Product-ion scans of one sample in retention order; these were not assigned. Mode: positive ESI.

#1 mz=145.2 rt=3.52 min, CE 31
127.0 47
103.1 4
99.1 3
98.2 1
86.1 6
85.1 100

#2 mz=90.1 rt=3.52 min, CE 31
90.1 5
73.2 3
72.1 100
62.2 39
61.5 51
59.8 3
58.2 1
57.1 2

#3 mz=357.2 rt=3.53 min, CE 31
348.6 73
340.9 3
340.1 100
338.3 1
295.5 1

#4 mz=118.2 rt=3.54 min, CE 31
100.0 2
72.1 100

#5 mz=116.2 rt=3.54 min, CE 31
116.1 2
98.1 1
88.2 1
84.0 7
71.1 1
70.1 100

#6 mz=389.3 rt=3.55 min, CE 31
372.3 27
371.3 77
370.4 11
344.3 5
343.2 15
342.4 3
341.5 1
326.3 15
325.2 44
324.4 6
314.2 23
313.3 100
312.4 15

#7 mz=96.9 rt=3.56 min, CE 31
79.1 78
70.2 5
69.1 100
68.1 7
67.3 8
64.1 4
55.1 19

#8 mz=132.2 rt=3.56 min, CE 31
86.1 100

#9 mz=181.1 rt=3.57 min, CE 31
163.1 3
162.1 4
161.1 2
149.0 9
136.1 2
135.1 23
134.1 100
133.2 61
132.3 5

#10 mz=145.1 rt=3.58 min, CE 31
127.1 49
103.2 5
99.1 3
98.1 1
86.1 6
85.1 100

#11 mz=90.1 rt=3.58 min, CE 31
90.2 4
73.0 7
72.1 100
62.0 78
61.2 20
60.6 7
59.6 2
57.2 2

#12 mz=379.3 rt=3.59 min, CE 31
371.3 2
370.6 100
362.7 6
362.1 78
317.5 2
273.6 3

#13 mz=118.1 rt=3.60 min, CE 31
100.1 2
72.1 100

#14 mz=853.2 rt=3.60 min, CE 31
828.2 3
827.2 13
823.5 100
817.9 6
817.1 5
814.5 3
813.8 7
808.8 2
787.2 2
785.8 85
785.1 2
779.8 4
776.4 3
762.5 3
501.3 2
500.3 8
411.2 2
298.2 3

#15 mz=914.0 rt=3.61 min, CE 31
896.8 98
895.6 43
894.7 65
892.7 55
884.2 67
883.2 69
877.2 49
870.0 47
867.7 45
861.8 58
856.8 42
847.4 44
846.6 100
844.6 44
819.7 55
813.6 46
812.9 47
750.8 55

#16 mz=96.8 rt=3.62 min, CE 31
97.2 13
79.1 67
69.2 100
68.1 34
67.3 8
55.2 15

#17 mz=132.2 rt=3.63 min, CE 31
86.1 100

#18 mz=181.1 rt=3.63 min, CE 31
164.2 1
163.0 4
162.0 4
161.0 2
149.0 11
138.2 1
136.1 2
135.1 25
134.1 100
133.1 63
132.3 4

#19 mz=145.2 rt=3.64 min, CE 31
127.0 36
103.2 3
99.1 3
86.2 5
85.1 100

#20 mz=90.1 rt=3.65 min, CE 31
72.0 100
62.0 84
61.0 18
57.3 4

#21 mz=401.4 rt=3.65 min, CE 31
392.7 100
384.3 73
383.7 3
339.7 1
295.7 3
273.5 2
251.6 2

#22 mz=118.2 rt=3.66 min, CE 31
100.1 2
72.1 100

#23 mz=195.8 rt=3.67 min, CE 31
179.0 4
178.1 22
177.1 15
168.2 4
167.1 4
164.0 100
163.3 20
154.2 11
153.1 4
151.1 5
150.1 2
149.1 5
138.1 5
137.1 5
135.2 4
134.3 3
133.2 4
89.2 4

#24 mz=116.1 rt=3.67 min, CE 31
116.1 1
98.0 1
97.1 2
88.1 1
84.2 8
70.1 100

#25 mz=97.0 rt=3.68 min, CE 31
79.2 81
69.2 100
68.2 15
55.3 64

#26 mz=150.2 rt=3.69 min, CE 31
150.1 14
148.6 3
133.2 33
132.1 100
131.1 59
130.1 10
123.2 18
122.1 10
121.0 2
107.1 20
104.1 5

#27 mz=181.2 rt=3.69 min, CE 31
163.1 3
162.0 3
160.9 2
149.1 6
136.2 2
135.1 26
134.1 100
133.2 59
132.1 3

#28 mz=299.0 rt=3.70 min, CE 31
150.1 100

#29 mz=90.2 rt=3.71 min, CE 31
90.2 5
73.1 4
72.1 100
62.0 75
61.1 36

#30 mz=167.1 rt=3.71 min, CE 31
150.1 14
149.1 13
148.0 2
139.1 3
138.2 4
135.0 19
134.3 2
125.2 1
123.2 3
121.2 15
120.1 100
107.2 2

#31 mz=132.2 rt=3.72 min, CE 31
86.1 100

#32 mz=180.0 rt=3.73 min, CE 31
163.1 100
162.3 10
161.1 24
152.2 2
151.1 2
147.1 1
135.1 4
134.2 30
133.1 43
132.1 11
121.1 4
119.2 3
59.2 1

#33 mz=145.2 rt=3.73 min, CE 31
127.1 52
103.2 5
99.1 3
86.2 6
85.1 100

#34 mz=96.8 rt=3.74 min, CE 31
79.2 85
69.1 100
68.5 59
67.0 22
55.1 38

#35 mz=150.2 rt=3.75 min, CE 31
150.2 19
148.1 2
133.1 78
132.1 100
131.1 85
130.1 10
123.2 69
122.3 23
121.1 21
118.2 1
117.2 1
114.1 1
109.1 2
108.2 2
107.1 12
104.2 19
103.2 4
102.1 1

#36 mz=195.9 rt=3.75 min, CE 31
181.6 2
179.2 5
178.1 8
177.1 8
168.2 1
167.1 4
163.9 100
154.1 6
153.1 2
151.1 3
150.1 2
149.1 4
138.2 2
137.1 2
135.2 2
134.2 2
133.1 2
89.1 1

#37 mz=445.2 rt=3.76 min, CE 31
436.7 30
429.7 1
428.2 100
414.8 4
392.7 2
383.9 1
339.6 2
317.4 3
295.5 5
273.5 7
265.1 1
251.5 8
243.0 2
229.5 5
221.1 2
207.7 1
177.2 1
133.2 1

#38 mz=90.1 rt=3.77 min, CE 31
73.2 6
72.1 100
62.0 65
61.3 34
59.8 2

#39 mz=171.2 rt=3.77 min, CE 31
153.1 4
124.1 1
90.1 2
89.1 100
72.1 10

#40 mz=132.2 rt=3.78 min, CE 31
86.2 100

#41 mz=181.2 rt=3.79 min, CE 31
163.1 3
162.0 3
160.9 2
149.0 12
136.2 2
135.1 25
134.1 100
133.1 55
132.3 4

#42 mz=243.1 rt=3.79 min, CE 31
243.1 17
227.1 4
226.1 27
225.1 2
217.2 1
216.1 15
201.1 6
200.2 68
199.3 14
198.1 70
197.1 1
173.1 11
172.1 100

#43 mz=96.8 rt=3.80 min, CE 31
97.0 10
79.1 21
69.1 100
66.8 32
55.4 17

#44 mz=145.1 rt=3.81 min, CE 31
127.1 56
103.1 5
101.0 1
99.1 4
98.1 1
86.1 6
85.1 100

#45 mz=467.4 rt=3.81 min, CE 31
459.3 2
458.7 37
450.3 100
436.7 4
414.8 4
406.3 2
361.7 2
339.7 2
317.6 5
295.5 6
273.7 13
264.9 2
251.5 9
243.2 2
229.8 7
221.1 4
207.5 3
177.1 2

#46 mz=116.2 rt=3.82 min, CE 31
116.2 1
84.0 7
70.1 100

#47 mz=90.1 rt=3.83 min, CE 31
90.2 1
73.0 3
72.1 100
61.8 84
60.7 15
58.7 2

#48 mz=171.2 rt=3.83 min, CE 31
154.1 2
153.1 9
152.2 3
143.2 2
139.2 2
135.1 3
125.1 9
124.2 4
97.2 1
90.2 1
89.1 100
72.1 12

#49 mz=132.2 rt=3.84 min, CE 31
114.1 1
86.1 100

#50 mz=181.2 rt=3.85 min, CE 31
164.2 1
163.1 4
162.1 3
161.1 2
148.9 15
138.2 1
136.1 2
135.1 25
134.1 100
133.2 61
132.2 4

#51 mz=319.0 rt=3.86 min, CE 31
302.3 24
301.3 100
300.2 77
299.4 28
291.3 18
290.3 17
288.1 13
287.1 20
286.1 17
274.1 12
273.1 21
272.1 36
263.3 23
262.3 15
261.0 14
221.0 11
188.2 29
141.2 33

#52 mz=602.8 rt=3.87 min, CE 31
594.6 9
585.3 22
583.5 19
579.5 9
573.2 29
571.1 11
557.5 15
556.6 7
468.1 9
457.4 7
435.2 12
434.3 8
433.1 12
331.1 9
303.1 30
302.1 100
301.1 62
300.1 19

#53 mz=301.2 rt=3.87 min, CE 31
271.2 12
270.2 4
135.1 3
134.1 100
133.2 79
132.3 4

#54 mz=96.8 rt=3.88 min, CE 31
79.2 100
69.2 97
68.0 48
55.1 78
52.9 11

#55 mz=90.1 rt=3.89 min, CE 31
90.2 4
73.1 6
72.1 100
62.0 48
61.3 16
60.7 10
59.4 1
58.1 3
57.1 3

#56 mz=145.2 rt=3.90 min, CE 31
127.1 51
103.1 4
99.1 4
86.1 7
85.1 100

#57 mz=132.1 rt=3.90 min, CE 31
113.1 1
103.1 1
86.2 100

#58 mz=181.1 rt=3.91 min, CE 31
164.1 1
163.1 4
162.0 4
161.0 3
152.2 1
149.0 15
138.2 1
136.2 2
135.1 26
134.1 100
133.2 61
132.3 5

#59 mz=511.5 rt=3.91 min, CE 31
502.7 11
494.3 100
493.5 8
480.9 12
459.4 4
458.6 11
450.0 6
317.6 7
309.1 4
295.7 18
273.5 19
265.0 3
251.5 15
243.1 4
229.6 12
221.1 9
207.6 5
177.0 4

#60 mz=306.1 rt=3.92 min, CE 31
289.2 8
288.1 100
270.0 2
261.1 1
260.1 9
244.1 1
242.1 4
228.1 5
201.1 4
146.1 3

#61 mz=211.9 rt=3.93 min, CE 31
195.1 23
194.0 57
193.1 100
184.2 10
183.1 13
180.1 13
179.0 17
175.3 13
169.2 15
167.0 9
166.1 27
165.1 15
155.1 7
152.1 10
151.2 12
150.1 10
149.1 73
141.2 7

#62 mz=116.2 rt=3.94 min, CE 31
116.1 1
88.2 1
84.0 7
71.1 1
70.1 100

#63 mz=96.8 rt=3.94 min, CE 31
97.1 12
79.2 33
69.2 100
67.3 7
57.4 6
55.0 58

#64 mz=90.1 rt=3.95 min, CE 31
90.1 4
73.2 3
72.1 100
61.9 73
60.9 9
60.0 2
58.0 4

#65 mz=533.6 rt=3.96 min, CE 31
524.7 14
516.3 100
503.0 13
493.9 4
480.9 14
471.8 8
339.5 5
317.5 8
295.5 15
274.2 4
273.4 19
265.1 4
251.6 16
243.1 4
229.7 15
221.2 9
207.6 6
177.1 4

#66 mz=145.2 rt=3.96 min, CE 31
127.1 54
126.2 1
103.1 5
99.1 4
86.1 7
85.1 100

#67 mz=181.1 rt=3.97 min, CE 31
163.0 5
162.0 4
160.9 2
149.0 10
138.1 1
136.1 1
135.1 21
134.1 100
133.1 60
132.1 3

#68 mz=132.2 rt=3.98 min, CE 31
86.2 100

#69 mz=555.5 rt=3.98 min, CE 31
538.3 100
537.7 14
524.7 14
502.9 18
493.8 8
449.8 6
361.5 5
317.5 9
309.0 5
295.6 15
273.5 21
265.0 6
251.5 22
243.1 6
229.6 15
221.1 15
207.5 6
177.1 7

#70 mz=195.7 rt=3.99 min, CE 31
179.1 4
178.1 20
177.1 19
168.1 4
167.2 5
164.1 100
163.2 38
154.1 14
153.1 5
151.0 6
150.2 7
149.1 5
138.2 4
137.1 8
135.2 9
134.2 7
133.2 5
89.1 4

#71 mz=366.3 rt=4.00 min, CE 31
323.4 2
322.3 8
321.3 21
320.3 100
306.3 1
305.2 4
294.4 1
293.3 8
292.2 4
265.3 2
264.2 9
246.2 2
231.2 1
229.1 2

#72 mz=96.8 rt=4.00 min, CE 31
79.2 92
69.0 100
55.1 63

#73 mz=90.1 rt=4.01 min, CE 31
90.2 1
73.1 9
72.1 100
62.2 35
61.4 48
60.1 2
56.1 1

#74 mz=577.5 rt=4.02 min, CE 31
560.4 100
559.7 16
547.0 26
524.9 27
516.1 7
427.3 8
339.6 7
317.7 11
295.6 28
273.5 21
265.0 10
251.6 29
243.2 7
229.5 19
221.1 20
207.5 10
199.1 10
177.1 8

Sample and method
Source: Rattus norvegicus
Mass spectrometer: Thermo Q Exactive Orbitrap
Material: brain tissue
Method: positive mode, reversed phase C18-PFP
Sample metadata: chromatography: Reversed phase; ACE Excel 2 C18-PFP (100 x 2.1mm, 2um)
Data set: Cocaine administration and withdrawal
Accession: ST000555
